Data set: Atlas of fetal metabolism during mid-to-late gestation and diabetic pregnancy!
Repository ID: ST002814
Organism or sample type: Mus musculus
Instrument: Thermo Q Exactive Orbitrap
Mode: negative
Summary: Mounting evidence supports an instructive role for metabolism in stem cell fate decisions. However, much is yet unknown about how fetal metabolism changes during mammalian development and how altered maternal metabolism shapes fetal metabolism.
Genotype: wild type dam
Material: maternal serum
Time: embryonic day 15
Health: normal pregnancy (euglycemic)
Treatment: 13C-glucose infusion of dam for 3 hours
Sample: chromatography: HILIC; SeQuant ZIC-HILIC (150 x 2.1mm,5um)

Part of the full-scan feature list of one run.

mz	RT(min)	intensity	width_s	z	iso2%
188.938	2.83	2.9e4	50	-	-
393.190	2.83	2.5e4	40	-	-
404.191	2.83	2.4e4	16	-	-
297.242	2.83	2.2e4	25	-	-
188.001	2.89	5.3e5	22	1	-
177.021	2.89	1.4e5	31	-	-
186.054	2.89	9.2e4	41	-	-
137.034	2.89	7.9e4	47	-	-
194.044	2.89	3.5e4	22	-	-
659.245	2.89	2.6e4	31	-	-
220.975	2.89	2.2e4	13	-	-
87.035	2.89	2.0e4	16	-	-
193.060	2.89	2.0e4	28	-	-
85.028	2.94	4.8e5	38	-	-
199.060	2.94	2.0e5	19	-	-
155.070	2.94	1.8e5	16	-	-
154.062	2.94	1.1e5	16	-	-
204.980	2.94	4.3e4	16	-	-
114.067	2.94	4.2e4	59	-	-
277.118	2.94	2.2e4	31	-	-
119.070	3.00	4.1e5	28	1	-
180.032	3.00	7.2e4	44	-	-
169.016	3.00	5.7e4	28	-	-
152.045	3.00	4.6e4	35	-	-
713.354	3.00	4.5e4	19	-	-
151.005	3.00	4.4e4	44	-	-
255.087	3.00	3.6e4	34	-	-
168.029	3.00	2.6e4	44	-	-
189.095	3.00	2.2e4	34	-	-
100.039	3.00	2.0e4	56	-	-
230.985	3.00	1.7e4	31	-	-
190.049	3.05	2.5e5	41	1	-
445.076	3.05	8.6e4	25	-	-
143.033	3.05	8.4e4	56	-	-
227.066	3.05	8.1e4	28	-	-
172.060	3.05	5.1e4	113	-	-
210.043	3.05	4.8e4	35	-	-
284.088	3.05	3.9e4	31	-	-
192.032	3.05	3.4e4	44	-	-
459.092	3.05	2.6e4	19	-	-
348.128	3.05	2.3e4	28	-	-
238.984	3.05	2.2e4	25	-	-
213.185	3.05	2.0e4	16	-	-
133.990	3.10	3.4e5	25	-	-
215.102	3.10	1.3e5	47	-	-
103.026	3.10	7.5e4	12	-	-
122.966	3.10	6.2e4	140	-	-
204.032	3.10	5.9e4	43	-	-
197.962	3.10	5.4e4	22	-	-
162.021	3.10	5.2e4	77	-	-
151.015	3.10	5.2e4	53	-	-
103.034	3.10	3.8e4	19	-	-
353.195	3.10	3.4e4	56	-	-
269.078	3.10	3.4e4	87	-	-
299.089	3.10	2.5e4	50	-	-
281.088	3.10	2.4e4	16	-	-
447.073	3.10	2.2e4	15	-	-
275.037	3.10	2.1e4	25	-	-
233.011	3.15	1.3e5	38	-	-
103.049	3.15	9.8e4	12	-	-
203.001	3.15	7.8e4	22	-	-
203.987	3.15	4.3e4	37	-	-
252.086	3.15	4.1e4	44	-	-
203.996	3.15	3.7e4	31	-	-
146.059	3.15	3.5e4	53	-	-
153.031	3.15	3.4e4	38	-	-
220.935	3.15	3.2e4	78	-	-
422.076	3.15	2.5e4	16	-	-
435.013	3.15	2.4e4	28	-	-
582.339	3.15	2.4e4	19	-	-
418.157	3.15	2.3e4	12	-	-
247.002	3.15	2.3e4	16	-	-
437.010	3.15	1.7e4	22	-	-
222.076	3.20	3.2e5	44	1	9
227.996	3.20	1.8e5	28	-	-
226.047	3.20	1.7e5	25	1	-
415.152	3.20	9.7e4	25	-	-
409.139	3.20	4.8e4	19	-	-
432.139	3.20	4.0e4	16	-	-
199.995	3.20	2.9e4	34	-	-
243.134	3.20	2.4e4	93	-	-
428.089	3.20	1.9e4	22	-	-
261.043	3.25	4.3e5	40	1	-
349.001	3.25	1.7e5	16	-	-
390.967	3.25	1.4e5	31	-	-
182.937	3.25	1.0e5	13	-	-
378.030	3.25	7.0e4	22	-	-
158.059	3.25	6.8e4	34	-	-
186.039	3.25	5.9e4	28	-	-
392.964	3.25	5.3e4	28	-	-
436.112	3.25	4.7e4	22	-	-
266.040	3.25	3.7e4	22	-	-
204.086	3.25	3.3e4	25	-	-
184.951	3.25	3.1e4	118	-	-
215.066	3.25	2.7e4	56	-	-
142.064	3.25	2.2e4	25	-	-
279.994	3.25	2.2e4	16	-	-
140.976	3.25	1.8e4	13	-	-
259.013	3.30	1.2e5	50	-	-
103.050	3.30	8.5e4	25	-	-
